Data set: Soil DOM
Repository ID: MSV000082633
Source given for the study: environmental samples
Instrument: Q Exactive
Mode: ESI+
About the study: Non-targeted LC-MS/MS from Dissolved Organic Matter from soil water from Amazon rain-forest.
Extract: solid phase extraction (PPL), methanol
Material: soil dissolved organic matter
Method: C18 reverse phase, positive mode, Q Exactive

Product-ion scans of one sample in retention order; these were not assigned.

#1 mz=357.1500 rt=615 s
strong (>30%): 357.1448
medium (5-30%): 90.9767 91.0572 245.0767 282.2763 284.1200
weak (<5%): 201.9823 248.1172

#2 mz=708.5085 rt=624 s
strong (>30%): 383.1394 439.2016 495.2636 551.3259 607.3887 663.4518
medium (5-30%): 327.0757

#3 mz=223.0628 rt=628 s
strong (>30%): 223.0628
medium (5-30%): 112.9662 140.9610 158.9715 207.0309 209.0116
weak (<5%): 91.0568 97.9891 114.0721 130.9769 176.9832 210.9927

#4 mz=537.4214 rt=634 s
strong (>30%): 537.4213
medium (5-30%): 282.2778 505.3947
weak (<5%): 281.2937 298.8718 299.3047 373.2388

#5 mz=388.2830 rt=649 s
strong (>30%): 81.0699 91.0539 95.0851 109.1010 121.1003 123.1161 135.1165 179.1785 207.1733 251.2366 296.3299
medium (5-30%): 83.0852 85.0648 330.2306

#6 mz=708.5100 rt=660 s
strong (>30%): 383.1390 439.2013 495.2639 551.3260 607.3889 663.4507
medium (5-30%): 210.1842 327.0759
weak (<5%): 91.0569

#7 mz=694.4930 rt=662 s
strong (>30%): 383.1394 439.2011 495.2640 551.3263 607.3881 663.4535
medium (5-30%): 327.0772
weak (<5%): 141.0620 142.0547 259.2753 436.6830

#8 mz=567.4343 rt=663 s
strong (>30%): 161.0955 249.1838 291.1940
medium (5-30%): 203.1057 307.1888
weak (<5%): 217.1581 232.1897 233.1528 235.1318 308.1970

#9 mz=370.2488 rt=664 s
strong (>30%): 258.1206 299.1618 314.1845 370.2497
medium (5-30%): 136.0418 147.0807 194.1430 201.0538 202.0575 231.8034 243.1001 257.1161 313.1805 355.2267

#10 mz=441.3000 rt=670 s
strong (>30%): 167.1427 303.1426 304.1461 341.2105 385.0705 441.2963
medium (5-30%): 235.1316 301.1775 357.2391 370.0431 385.2361
weak (<5%): 91.9142 129.0159 275.1635

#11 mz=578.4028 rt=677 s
strong (>30%): 329.2097
medium (5-30%): 273.1469 287.1258 301.1781 343.1884
weak (<5%): 315.1960 459.2825

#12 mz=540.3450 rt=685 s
strong (>30%): 105.0694 318.1600
medium (5-30%): 225.0903 239.1052 240.1141 303.1357 391.2028 406.2270
weak (<5%): 162.0670 215.1087 274.1269 284.2850 351.0729 457.8014

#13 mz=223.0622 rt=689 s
strong (>30%): 223.0629
medium (5-30%): 140.9615 158.9720 207.0322
weak (<5%): 149.0225 173.1848

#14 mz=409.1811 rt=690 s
strong (>30%): 116.0523 172.1150
medium (5-30%): 77.0387 204.0874 210.0895

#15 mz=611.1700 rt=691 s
strong (>30%): 281.2939 282.2768 309.3244 310.3087 565.5650
medium (5-30%): 91.0572 282.3029 283.2806 285.0086 299.3048 300.3026 311.3120 327.3336 355.0677

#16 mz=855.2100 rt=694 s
strong (>30%): 91.0571 223.0626 299.0602 356.0693 359.0276 360.0256
medium (5-30%): 167.0547 225.0420 285.0085 286.0082 300.0613 355.0698 415.0369 416.0352

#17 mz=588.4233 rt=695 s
strong (>30%): 425.2670
medium (5-30%): 395.2569 399.2147 423.2503 455.2774 511.3394
weak (<5%): 297.1827 339.1951 343.1527 369.2047 371.2207 427.2835 479.3126

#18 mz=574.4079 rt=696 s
strong (>30%): 425.2667
medium (5-30%): 395.2572 399.2152 455.2769 511.3422
weak (<5%): 81.0700 95.0856 109.1009 146.9466 313.1440 327.1924 339.1943 369.2032 427.2852

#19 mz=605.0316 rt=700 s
strong (>30%): 135.0258 302.0111
medium (5-30%): 167.9931
weak (<5%): 91.0541 134.0181 166.9981 333.9852

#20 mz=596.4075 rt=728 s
strong (>30%): 105.0695 303.1362 318.1602
medium (5-30%): 162.0672 210.1845 211.1877 225.0903 239.1061 240.1149 391.2036 406.2276
weak (<5%): 213.0892 301.1559 317.1512

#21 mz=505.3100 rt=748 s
strong (>30%): 105.0695
medium (5-30%): 293.1534 343.2053 371.1985 505.3084
weak (<5%): 79.0541 173.0956 277.1576 329.1514 345.1852 449.2433 477.3177

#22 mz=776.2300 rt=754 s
strong (>30%): 91.0570 167.0548 223.0628 285.0082 299.0601 355.0687 359.0270
medium (5-30%): 149.0442 225.0420 268.9769 281.0497 371.0999 373.0793 429.0871

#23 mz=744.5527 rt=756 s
strong (>30%): 293.1160 325.1407 349.1793 381.2054 443.2201 499.2829
medium (5-30%): 237.0526 269.0806 387.1617 437.2659 531.3077 555.3453 609.3335 611.4019

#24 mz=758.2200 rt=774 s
strong (>30%): 91.0570 167.0547 299.0601 359.0271
medium (5-30%): 149.0444 221.0832 225.0421 239.0938 281.0494 285.0071 344.9744 355.0690 415.0342 429.0863

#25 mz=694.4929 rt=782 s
strong (>30%): 383.1389 439.2010 495.2639 551.3253 607.3892 663.4483
medium (5-30%): 327.0761
weak (<5%): 564.8337

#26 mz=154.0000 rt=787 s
strong (>30%): 89.0017 90.0004 101.0108
medium (5-30%): 98.0070 99.0057 110.0163 112.9663 113.0163 117.9592 119.9566 130.9879 135.9697 137.9672 148.9766
